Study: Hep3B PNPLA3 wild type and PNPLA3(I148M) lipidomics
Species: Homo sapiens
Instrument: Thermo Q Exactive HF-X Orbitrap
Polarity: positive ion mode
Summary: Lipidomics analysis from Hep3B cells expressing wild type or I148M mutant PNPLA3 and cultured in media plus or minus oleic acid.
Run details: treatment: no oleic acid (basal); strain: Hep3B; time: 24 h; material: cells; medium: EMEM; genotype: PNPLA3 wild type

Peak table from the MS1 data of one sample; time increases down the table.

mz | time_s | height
665.6546 | 1293 | 4.2e6
658.5100 | 1293 | 1.3e6
688.6330 | 1293 | 1.3e6
915.8384 | 1293 | 1.2e6
1899.7266 | 1293 | 1.1e6
732.5502 | 1293 | 1.1e6
1664.4522 | 1293 | 9.3e5
290.2687 | 1293 | 9.1e5
204.0977 | 1293 | 8.6e5
420.3323 | 1293 | 6.7e5
974.9101 | 1293 | 4.4e6
1873.7091 | 1293 | 4.0e6
941.2510 | 1293 | 3.9e6
973.8921 | 1293 | 2.9e6
600.4675 | 1293 | 1.5e6
384.3255 | 1293 | 1.1e6
932.3486 | 1293 | 1.1e6
663.6390 | 1293 | 9.2e5
926.5684 | 1293 | 8.9e5
1355.2329 | 1293 | 8.6e5
468.3893 | 1293 | 6.9e5
953.7927 | 1294 | 7.1e6
770.6808 | 1294 | 5.3e6
631.5651 | 1294 | 4.7e6
924.5903 | 1294 | 3.8e6
699.6034 | 1294 | 3.2e6
925.5800 | 1294 | 2.8e6
1853.6544 | 1294 | 2.5e6
1633.4818 | 1294 | 1.7e6
233.2113 | 1294 | 1.4e6
233.2184 | 1294 | 1.3e6
549.4873 | 1294 | 1.1e6
452.3942 | 1294 | 1.1e6
394.3523 | 1294 | 8.7e5
233.4688 | 1294 | 6.7e5
279.2317 | 1294 | 5.7e5
657.5927 | 1295 | 3.4e6
684.6106 | 1295 | 2.1e6
666.6575 | 1295 | 1.9e6
679.6337 | 1295 | 1.2e6
233.4623 | 1295 | 9.0e5
703.6537 | 1295 | 8.7e5
546.2851 | 1295 | 8.2e5
956.8642 | 1296 | 2.7e6
603.5343 | 1296 | 2.4e6
661.6092 | 1296 | 2.2e6
1826.6318 | 1296 | 2.0e6
906.3566 | 1296 | 1.3e6
702.5359 | 1296 | 9.8e5
202.5164 | 1296 | 9.3e5
202.4053 | 1296 | 6.2e5
907.3623 | 1297 | 1.9e6
614.4837 | 1297 | 1.6e6
226.7143 | 1297 | 1.5e6
226.9647 | 1297 | 1.0e6
512.4156 | 1297 | 9.9e5
512.3004 | 1297 | 8.7e5
330.2634 | 1297 | 7.6e5
948.8926 | 1298 | 6.2e6
898.9276 | 1298 | 4.2e6
914.8809 | 1298 | 4.1e6
1800.6114 | 1298 | 3.1e6
899.9126 | 1298 | 2.8e6
214.3602 | 1298 | 2.4e6
226.7074 | 1298 | 1.6e6
1018.9741 | 1298 | 1.3e6
1816.5934 | 1298 | 1.3e6
1036.9232 | 1298 | 9.6e5
408.3678 | 1298 | 8.7e5
916.9087 | 1298 | 8.6e5
716.5517 | 1298 | 8.2e5
666.6004 | 1299 | 1.9e6
218.2112 | 1299 | 9.7e5
923.8836 | 1300 | 3.0e6
702.6504 | 1300 | 2.2e6
1774.5979 | 1300 | 2.1e6
700.6066 | 1300 | 1.8e6
901.7622 | 1301 | 6.0e6
1010.9113 | 1301 | 4.7e6
873.2409 | 1301 | 3.9e6
889.5392 | 1301 | 2.4e6
220.2038 | 1301 | 1.4e6
220.4549 | 1301 | 6.8e5
551.5029 | 1301 | 4.9e6
1531.4324 | 1301 | 2.1e6
1338.2726 | 1302 | 3.7e6
1300.2618 | 1302 | 3.4e6
758.6806 | 1302 | 3.4e6
680.6339 | 1302 | 3.1e6
383.3670 | 1302 | 3.0e6
759.6726 | 1302 | 2.5e6
1353.2961 | 1302 | 1.7e6
565.5655 | 1302 | 7.4e5
674.6709 | 1303 | 5.7e6
1316.2938 | 1303 | 5.1e6
746.6566 | 1303 | 3.3e6
214.3616 | 1303 | 2.6e6
658.6512 | 1303 | 1.8e6
369.4791 | 1303 | 1.7e6
386.3775 | 1303 | 1.6e6
